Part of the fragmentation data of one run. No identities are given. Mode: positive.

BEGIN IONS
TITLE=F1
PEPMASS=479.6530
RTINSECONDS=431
204.157 100
202.146 45
203.150 30
201.134 22
187.124 18
205.161 13
186.118 12
200.130 9
173.118 8
174.125 8
247.161 7
188.128 6
86.058 5
199.123 5
176.139 4
END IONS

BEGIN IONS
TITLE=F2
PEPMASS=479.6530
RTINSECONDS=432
204.157 100
247.166 24
205.161 14
201.134 10
203.150 9
202.141 8
248.168 4
END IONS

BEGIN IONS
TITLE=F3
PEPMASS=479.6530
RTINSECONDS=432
204.157 100
202.146 46
203.150 31
201.134 22
187.124 17
205.161 14
186.118 12
200.130 10
174.125 9
173.118 8
86.058 7
247.166 7
188.128 6
112.895 5
199.123 5
91.053 5
176.139 4
END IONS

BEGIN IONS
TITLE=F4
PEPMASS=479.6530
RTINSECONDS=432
204.157 100
247.161 22
205.161 13
201.134 10
203.150 9
202.141 9
END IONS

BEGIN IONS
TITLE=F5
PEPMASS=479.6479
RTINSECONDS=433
204.157 100
202.141 46
203.150 31
201.134 23
187.124 17
205.161 14
186.118 12
200.130 10
86.058 10
173.118 9
174.125 8
112.895 8
91.053 7
179.117 6
199.123 6
188.128 6
247.161 6
105.069 5
77.036 5
176.139 5
END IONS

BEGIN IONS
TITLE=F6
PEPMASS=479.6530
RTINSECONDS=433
204.157 100
247.166 22
205.161 14
203.150 11
201.134 9
202.141 9
END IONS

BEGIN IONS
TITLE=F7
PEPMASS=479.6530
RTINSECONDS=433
204.157 100
202.141 49
203.150 34
201.134 24
187.119 19
86.058 18
205.161 16
186.118 13
112.895 12
91.053 12
179.117 11
77.036 10
200.130 10
174.125 9
173.118 9
105.069 8
79.052 8
93.068 7
114.891 7
119.085 6
188.128 6
107.085 6
END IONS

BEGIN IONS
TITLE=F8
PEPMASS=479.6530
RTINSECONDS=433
204.157 100
247.161 23
205.161 15
203.150 11
201.134 11
202.141 8
END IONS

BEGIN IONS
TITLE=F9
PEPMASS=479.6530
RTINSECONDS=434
204.157 100
247.166 20
205.161 15
201.134 12
203.150 12
202.141 11
93.068 6
112.895 5
91.053 5
121.051 5
121.063 4
194.095 4
END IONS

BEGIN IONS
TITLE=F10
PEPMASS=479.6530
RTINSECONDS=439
204.157 100
121.051 74
91.053 71
93.068 66
112.895 62
105.069 62
135.045 59
119.085 51
128.060 51
123.080 47
121.063 46
131.083 45
107.085 44
115.055 43
69.070 39
145.100 39
159.116 38
79.052 38
161.094 38
135.081 38
81.070 37
133.098 37
END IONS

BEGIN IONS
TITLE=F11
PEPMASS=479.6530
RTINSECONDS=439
204.157 100
112.895 94
91.053 87
121.063 81
93.068 81
105.069 80
121.051 78
119.085 74
128.060 68
133.098 62
107.085 61
115.055 61
135.045 60
95.083 54
79.052 54
109.062 53
159.116 52
145.100 49
123.080 48
99.043 47
94.038 47
189.126 46
END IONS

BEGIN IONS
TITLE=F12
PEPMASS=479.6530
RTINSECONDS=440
121.051 100
112.895 98
93.068 98
91.053 96
204.157 88
133.098 87
128.060 86
119.085 83
121.063 81
135.045 73
105.069 72
107.085 66
115.055 63
77.036 60
145.100 58
159.116 56
95.083 55
79.052 54
123.080 52
173.096 51
121.101 49
131.083 48
END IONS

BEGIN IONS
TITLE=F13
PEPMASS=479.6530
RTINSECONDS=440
112.895 100
91.053 98
93.068 98
121.051 97
204.157 93
119.085 89
105.069 88
121.063 84
145.100 74
135.045 72
107.085 67
128.060 63
161.094 62
123.080 62
115.055 61
159.116 57
86.058 54
95.083 53
81.070 52
79.052 52
149.093 52
111.079 51
END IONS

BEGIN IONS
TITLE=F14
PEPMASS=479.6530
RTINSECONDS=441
93.068 100
121.051 94
91.053 82
204.157 82
112.895 72
107.085 69
105.069 66
119.085 64
121.063 61
145.100 56
115.055 53
128.060 53
133.098 52
249.193 51
99.043 49
79.052 49
123.080 49
159.116 48
135.045 47
173.096 45
148.111 45
121.101 44
END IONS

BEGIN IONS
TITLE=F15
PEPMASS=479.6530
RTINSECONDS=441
121.051 100
91.053 83
93.068 81
112.895 79
105.069 78
119.085 71
128.060 70
121.063 67
115.055 65
204.157 59
145.100 54
135.045 53
133.098 53
123.080 53
95.083 52
161.094 51
79.052 51
148.111 49
109.062 47
249.193 47
121.101 47
159.116 45
END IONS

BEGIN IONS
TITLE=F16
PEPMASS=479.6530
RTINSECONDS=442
91.053 100
121.051 97
112.895 91
93.068 88
105.069 79
119.085 76
135.045 73
107.085 70
204.157 65
128.060 65
121.063 62
145.100 62
159.116 61
77.036 60
115.055 58
123.080 58
114.891 55
133.098 55
161.094 55
121.101 54
148.111 54
249.193 53
END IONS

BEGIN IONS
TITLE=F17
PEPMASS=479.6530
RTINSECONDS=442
121.051 100
91.053 96
93.068 87
112.895 83
121.063 74
145.100 70
119.085 69
133.098 60
115.055 59
105.069 58
128.060 56
204.157 53
148.111 52
121.101 52
159.116 52
86.058 51
107.085 51
157.098 50
79.052 49
123.080 49
161.094 46
109.062 45
END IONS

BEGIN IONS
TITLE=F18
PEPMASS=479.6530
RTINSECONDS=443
121.051 100
112.895 97
93.068 88
91.053 87
119.085 80
128.060 74
121.063 74
105.069 73
107.085 73
145.100 68
123.080 64
133.098 64
135.045 61
121.101 60
115.051 59
159.116 55
79.052 55
86.058 53
77.036 53
249.193 51
148.111 50
135.081 49
END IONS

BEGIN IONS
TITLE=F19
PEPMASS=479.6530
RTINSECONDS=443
121.051 100
105.069 89
112.895 84
121.063 83
93.068 83
98.061 80
145.100 79
119.085 79
91.053 75
128.060 65
79.052 63
123.080 60
204.157 57
107.085 56
135.045 56
95.083 56
133.098 50
149.093 50
159.116 50
115.055 49
135.081 48
173.096 46
END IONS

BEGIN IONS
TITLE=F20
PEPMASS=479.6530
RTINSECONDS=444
91.053 100
112.895 97
121.047 97
105.069 91
98.061 85
93.068 82
121.063 78
135.045 75
115.055 71
107.085 69
123.080 64
119.085 62
121.101 57
128.060 55
145.100 55
161.094 52
86.058 51
189.135 51
95.083 50
79.052 50
133.098 48
159.116 48
END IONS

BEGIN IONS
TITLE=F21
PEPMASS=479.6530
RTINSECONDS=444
112.895 100
91.053 98
121.051 96
98.061 83
105.069 82
93.068 78
121.063 76
119.085 75
128.060 71
145.100 62
123.080 61
115.055 59
135.045 57
95.083 54
121.101 54
204.157 53
107.085 52
133.098 52
81.070 51
79.052 49
114.891 49
77.036 48
END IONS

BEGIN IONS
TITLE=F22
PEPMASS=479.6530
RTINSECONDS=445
121.051 100
128.060 81
123.080 81
93.068 79
91.053 79
98.061 78
112.895 78
121.063 77
115.055 74
119.085 73
145.100 70
105.069 65
79.052 64
107.085 63
135.045 62
133.098 58
161.094 53
95.083 51
131.083 50
148.111 50
159.116 50
121.101 48
END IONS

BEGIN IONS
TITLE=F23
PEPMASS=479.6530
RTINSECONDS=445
121.051 100
145.100 87
93.068 80
146.022 78
105.069 74
91.053 73
119.085 73
112.895 73
121.063 69
79.052 62
133.098 60
135.045 60
128.060 60
148.111 57
98.061 54
77.036 53
107.085 51
471.232 51
249.193 49
81.070 48
157.098 47
109.062 45
END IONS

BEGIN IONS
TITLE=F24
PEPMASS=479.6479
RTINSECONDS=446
146.022 100
121.051 95
112.895 87
93.068 80
91.053 73
105.069 68
107.085 65
121.063 65
145.100 63
119.085 62
115.055 51
135.045 50
79.052 46
161.094 46
77.036 45
86.058 45
123.080 45
133.098 45
249.193 44
128.060 43
131.083 43
471.232 42
END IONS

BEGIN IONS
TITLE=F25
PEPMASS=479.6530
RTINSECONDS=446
121.051 100
146.022 99
93.068 96
145.100 86
91.053 85
112.895 84
121.063 76
105.069 75
135.045 74
119.085 72
173.096 59
128.060 59
79.052 59
123.080 58
107.085 58
133.098 55
115.055 54
95.083 52
131.083 52
249.193 50
86.058 49
114.891 49
END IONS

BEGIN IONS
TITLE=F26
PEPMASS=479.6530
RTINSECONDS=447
146.022 100
93.068 79
112.895 77
121.051 75
91.053 74
128.060 64
119.085 63
145.100 63
105.069 63
121.063 62
115.055 57
79.052 51
107.085 50
148.111 50
471.232 50
135.045 49
249.193 48
86.058 46
123.080 46
135.081 45
121.101 45
133.098 45
END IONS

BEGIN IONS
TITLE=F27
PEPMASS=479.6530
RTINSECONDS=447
121.051 100
146.022 93
93.068 91
112.895 82
91.053 74
105.069 72
135.045 68
121.063 64
145.100 61
119.085 61
471.232 59
115.055 58
128.060 55
107.085 54
121.101 53
249.193 52
79.052 50
131.083 50
123.080 49
173.096 47
94.038 46
77.036 46
END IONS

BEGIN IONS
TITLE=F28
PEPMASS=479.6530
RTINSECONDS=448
121.051 100
121.063 90
105.069 87
91.053 87
112.895 83
93.068 80
128.060 72
119.085 72
173.096 67
145.100 66
146.022 66
249.193 65
135.045 65
181.061 63
123.080 62
79.052 61
133.098 61
107.085 57
205.156 57
161.094 54
121.101 53
115.055 53
END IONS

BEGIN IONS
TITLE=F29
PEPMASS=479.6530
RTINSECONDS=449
181.061 100
93.068 81
91.053 77
145.100 77
112.895 75
121.051 71
105.069 67
173.096 60
121.063 60
128.060 60
95.083 56
115.055 54
107.085 53
146.022 53
135.045 49
79.052 46
133.098 45
249.193 44
205.156 43
119.085 43
189.135 42
77.039 42
END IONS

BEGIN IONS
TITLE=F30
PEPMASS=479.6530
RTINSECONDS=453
121.051 100
112.895 98
93.068 89
121.063 80
91.053 79
181.061 71
105.069 67
107.085 66
119.085 62
115.055 61
128.060 60
135.041 60
123.080 59
121.101 57
133.098 57
145.100 53
148.111 52
94.038 50
114.891 50
159.116 45
249.193 45
77.036 44
END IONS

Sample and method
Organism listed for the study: Water
Method: in-house method, reversed-phase LC-HRMS
Material: drinking water passive sampler extract
Tags: Network
